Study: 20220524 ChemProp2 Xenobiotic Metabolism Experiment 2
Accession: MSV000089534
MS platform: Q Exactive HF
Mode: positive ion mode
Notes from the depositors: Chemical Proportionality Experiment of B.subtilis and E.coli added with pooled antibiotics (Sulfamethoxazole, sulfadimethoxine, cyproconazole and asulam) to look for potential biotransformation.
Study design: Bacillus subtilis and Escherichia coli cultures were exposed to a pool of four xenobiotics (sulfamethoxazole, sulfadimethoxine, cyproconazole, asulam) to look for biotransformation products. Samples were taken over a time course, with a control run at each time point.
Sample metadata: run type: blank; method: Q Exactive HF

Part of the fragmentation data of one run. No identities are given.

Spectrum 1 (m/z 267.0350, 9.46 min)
strong (>30%): 91.058 73.047 229.001 224.852
medium (5-30%): 267.031 54.937

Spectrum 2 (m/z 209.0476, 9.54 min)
strong (>30%): 209.048 125.082 129.878

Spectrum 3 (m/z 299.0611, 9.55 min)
strong (>30%): 285.028 299.061 268.996
medium (5-30%): 91.057 224.863 73.047 240.266 135.157 72.084 93.054

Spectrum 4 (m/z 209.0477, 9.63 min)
strong (>30%): 209.047 125.082 165.879 197.986 70.924

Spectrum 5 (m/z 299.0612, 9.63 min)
strong (>30%): 285.028 299.060 91.057 268.996
medium (5-30%): 224.860 224.839 73.047 283.025 106.035 227.039

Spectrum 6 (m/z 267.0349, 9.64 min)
strong (>30%): 91.058 73.047 229.002
medium (5-30%): 224.852 252.984 247.012 265.021 95.064

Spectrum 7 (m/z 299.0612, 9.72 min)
strong (>30%): 285.028 299.060 91.058 268.997
medium (5-30%): 73.047 224.844 283.027 250.904

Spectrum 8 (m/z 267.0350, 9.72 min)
strong (>30%): 218.171 91.058 73.047
medium (5-30%): 229.001 265.020 252.982 247.011 142.113 189.185

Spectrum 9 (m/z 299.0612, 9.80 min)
strong (>30%): 299.061 285.028 268.997
medium (5-30%): 91.058 224.843 224.864 283.025 73.047

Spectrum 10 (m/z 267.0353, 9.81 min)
strong (>30%): 91.058 73.047
medium (5-30%): 252.983 229.001 224.860 267.031 215.151 125.997 137.898

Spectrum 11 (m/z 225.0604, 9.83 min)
strong (>30%): 56.924 72.009 72.083

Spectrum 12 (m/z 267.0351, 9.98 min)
strong (>30%): 91.058 73.047 229.001
medium (5-30%): 224.846 252.983 227.024 87.095 180.204 127.911 50.978
